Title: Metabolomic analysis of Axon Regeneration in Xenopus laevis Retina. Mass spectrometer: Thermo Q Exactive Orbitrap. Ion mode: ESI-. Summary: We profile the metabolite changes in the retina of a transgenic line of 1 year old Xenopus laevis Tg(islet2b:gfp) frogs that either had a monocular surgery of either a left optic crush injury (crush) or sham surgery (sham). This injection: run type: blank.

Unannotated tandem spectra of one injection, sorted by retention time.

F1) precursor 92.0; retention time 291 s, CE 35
mz:50.9 ab:0.36
mz:51.1 ab:0.42
mz:59.0 ab:0.93
mz:66.4 ab:0.39
mz:67.0 ab:0.48
mz:70.5 ab:0.39
mz:76.5 ab:0.39
mz:81.0 ab:0.42
mz:87.7 ab:1.00
mz:87.7 ab:0.48
mz:91.9 ab:0.89
mz:91.9 ab:0.56

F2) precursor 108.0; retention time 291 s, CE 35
mz:62.0 ab:1.00

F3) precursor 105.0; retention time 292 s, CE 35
mz:59.0 ab:1.00

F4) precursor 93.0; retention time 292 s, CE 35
mz:55.0 ab:0.33
mz:56.0 ab:0.26
mz:60.8 ab:0.28
mz:62.0 ab:0.37
mz:68.5 ab:0.31
mz:68.7 ab:0.30
mz:70.6 ab:0.40
mz:71.6 ab:0.26
mz:73.0 ab:0.32
mz:73.6 ab:0.30
mz:78.9 ab:0.33
mz:81.1 ab:0.30
mz:84.3 ab:0.33
mz:87.7 ab:0.75
mz:92.9 ab:1.00
mz:93.0 ab:0.46

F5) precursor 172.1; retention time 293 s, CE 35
mz:128.9 ab:0.02
mz:131.1 ab:0.02
mz:145.0 ab:0.01
mz:156.1 ab:0.53
mz:157.1 ab:0.05
mz:172.1 ab:1.00

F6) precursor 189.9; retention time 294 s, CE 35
mz:62.0 ab:0.05
mz:87.7 ab:0.02
mz:87.9 ab:0.22
mz:102.0 ab:1.00
mz:102.9 ab:0.94
mz:102.9 ab:0.55
mz:103.9 ab:0.32
mz:104.9 ab:0.03
mz:105.9 ab:0.03
mz:117.9 ab:0.11
mz:118.9 ab:0.10
mz:123.9 ab:0.05
mz:143.9 ab:0.28
mz:145.9 ab:0.83
mz:146.9 ab:0.29
mz:161.9 ab:0.10
mz:189.9 ab:0.03

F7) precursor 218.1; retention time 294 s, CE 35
mz:156.1 ab:0.20
mz:160.8 ab:0.05
mz:172.1 ab:1.00
mz:173.1 ab:0.08

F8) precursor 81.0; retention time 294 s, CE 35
mz:50.3 ab:0.67
mz:51.9 ab:0.70
mz:53.8 ab:0.76
mz:54.9 ab:0.88
mz:57.7 ab:0.68
mz:58.1 ab:0.71
mz:58.8 ab:0.76
mz:62.1 ab:0.86
mz:68.7 ab:0.73
mz:70.8 ab:0.81
mz:80.9 ab:1.00

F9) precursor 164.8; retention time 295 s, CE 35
mz:136.9 ab:0.02
mz:164.8 ab:1.00

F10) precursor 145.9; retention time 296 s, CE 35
mz:58.0 ab:0.20
mz:82.8 ab:0.03
mz:83.0 ab:0.04
mz:84.8 ab:0.03
mz:87.7 ab:0.03
mz:87.7 ab:0.05
mz:87.9 ab:0.29
mz:90.9 ab:0.03
mz:98.0 ab:0.03
mz:101.0 ab:0.06
mz:101.1 ab:0.03
mz:102.0 ab:0.34
mz:102.0 ab:0.07
mz:102.1 ab:0.04
mz:102.9 ab:0.25
mz:102.9 ab:1.00
mz:102.9 ab:0.20
mz:103.9 ab:0.19
mz:104.9 ab:0.03
mz:105.9 ab:0.06
mz:117.9 ab:0.06
mz:118.9 ab:0.03
mz:119.0 ab:0.06
mz:119.9 ab:0.04
mz:123.9 ab:0.14
mz:143.4 ab:0.03
mz:145.9 ab:0.09
mz:146.0 ab:0.04

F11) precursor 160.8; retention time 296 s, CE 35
mz:133.0 ab:0.01
mz:157.9 ab:0.01
mz:160.8 ab:1.00

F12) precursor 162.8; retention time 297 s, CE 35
mz:119.0 ab:0.07
mz:162.8 ab:1.00
